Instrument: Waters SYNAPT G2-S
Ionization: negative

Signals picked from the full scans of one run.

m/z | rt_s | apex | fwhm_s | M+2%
486.148 | 42 | 5.8e3 | 4 | -
166.018 | 43 | 2.1e5 | 5 | 3
369.105 | 43 | 7.1e3 | 5 | -
196.028 | 44 | 4.0e4 | 4 | -
145.014 | 44 | 3.2e4 | 5 | -
224.023 | 44 | 2.4e4 | 5 | 5
149.009 | 44 | 2.1e4 | 4 | -
124.007 | 44 | 2.0e4 | 5 | -
101.024 | 44 | 1.5e4 | 5 | -
187.072 | 46 | 1.5e4 | 4 | -
254.982 | 47 | 2.6e5 | 5 | -
175.025 | 47 | 4.8e4 | 5 | -
256.978 | 47 | 8.7e3 | 3 | -
191.020 | 48 | 1.6e6 | 5 | 1
111.008 | 48 | 7.4e5 | 5 | -
405.029 | 48 | 2.1e4 | 9 | 4
421.003 | 48 | 9.7e3 | 5 | 10
1181.351 | 48 | 9.2e3 | 4 | 17
130.998 | 48 | 8.8e3 | 7 | -
383.047 | 48 | 6.0e3 | 5 | -
435.959 | 48 | 5.3e3 | 5 | -
129.019 | 49 | 4.0e4 | 6 | -
243.062 | 51 | 3.0e4 | 3 | -
147.029 | 51 | 1.9e4 | 7 | -
467.092 | 51 | 1.8e4 | 4 | 12
153.030 | 51 | 1.4e4 | 3 | -
428.045 | 52 | 6.4e3 | 5 | 14
257.114 | 52 | 5.8e3 | 7 | -
173.986 | 53 | 1.7e5 | 3 | -
167.021 | 53 | 1.4e5 | 4 | -
323.029 | 53 | 1.6e4 | 3 | -
217.035 | 53 | 1.1e4 | 4 | -
305.019 | 53 | 1.0e4 | 5 | -
211.001 | 53 | 6.3e3 | 3 | -
199.025 | 53 | 6.2e3 | 4 | -
327.072 | 53 | 5.5e3 | 4 | -
155.035 | 53 | 5.2e3 | 4 | -
203.997 | 54 | 4.3e4 | 5 | -
351.057 | 54 | 2.1e4 | 5 | -
369.104 | 54 | 1.1e4 | 3 | -
177.040 | 54 | 8.8e3 | 4 | -
362.051 | 54 | 8.1e3 | 3 | -
424.050 | 54 | 8.0e3 | 5 | 10
293.034 | 55 | 3.4e4 | 5 | -
249.007 | 55 | 1.7e4 | 5 | -
343.078 | 55 | 1.6e4 | 5 | -
128.035 | 55 | 6.0e3 | 5 | -
173.009 | 58 | 5.6e4 | 7 | 1
129.019 | 58 | 5.0e4 | 7 | -
204.981 | 60 | 1.1e4 | 9 | 5
344.040 | 61 | 3.4e4 | 3 | 2
220.976 | 61 | 9.5e3 | 3 | -
611.045 | 61 | 8.4e3 | 4 | -
249.007 | 62 | 4.0e4 | 4 | -
159.030 | 62 | 2.7e4 | 6 | -
188.056 | 62 | 1.1e4 | 6 | -
115.040 | 62 | 9.0e3 | 6 | -
285.062 | 63 | 7.6e3 | 3 | -
359.099 | 64 | 1.3e4 | 4 | -
189.040 | 64 | 5.3e3 | 4 | -
222.992 | 65 | 1.2e5 | 5 | -
125.024 | 65 | 9.9e3 | 5 | -
330.083 | 65 | 9.3e3 | 5 | -
187.025 | 65 | 5.1e3 | 6 | -
260.023 | 66 | 1.2e5 | 5 | -
157.014 | 66 | 5.2e4 | 5 | -
175.024 | 66 | 3.5e4 | 5 | 2
205.035 | 66 | 2.6e4 | 4 | -
282.006 | 66 | 5.8e3 | 5 | -
113.024 | 66 | 4.8e3 | 8 | -
269.126 | 68 | 7.8e4 | 5 | -
147.030 | 68 | 3.7e4 | 4 | -
117.019 | 68 | 1.1e4 | 6 | -
317.052 | 68 | 6.6e3 | 5 | -
354.083 | 68 | 5.0e3 | 5 | -
245.114 | 69 | 1.5e4 | 4 | -
174.077 | 69 | 6.2e3 | 5 | -
263.023 | 70 | 6.5e4 | 4 | 4
481.071 | 70 | 7.0e3 | 4 | -
250.058 | 70 | 5.3e3 | 3 | -
303.029 | 71 | 3.2e4 | 3 | -
634.073 | 71 | 8.4e3 | 4 | -
524.114 | 72 | 1.2e4 | 4 | 10
192.981 | 73 | 6.4e3 | 4 | -
507.137 | 73 | 5.1e3 | 3 | -
265.120 | 74 | 7.0e4 | 4 | -
381.014 | 74 | 4.9e4 | 4 | -
359.073 | 74 | 1.8e4 | 4 | 3
301.056 | 74 | 7.2e3 | 4 | -
440.084 | 74 | 5.5e3 | 4 | -
173.009 | 75 | 1.3e4 | 8 | -
129.019 | 75 | 1.1e4 | 8 | -
565.082 | 75 | 6.6e3 | 5 | -
279.996 | 76 | 2.0e5 | 4 | 6
200.002 | 76 | 1.6e4 | 4 | -
227.067 | 76 | 7.0e3 | 5 | -
424.039 | 77 | 3.4e4 | 4 | -
161.045 | 77 | 3.4e4 | 6 | -
218.997 | 77 | 1.7e4 | 7 | 6
649.154 | 77 | 7.0e3 | 4 | -
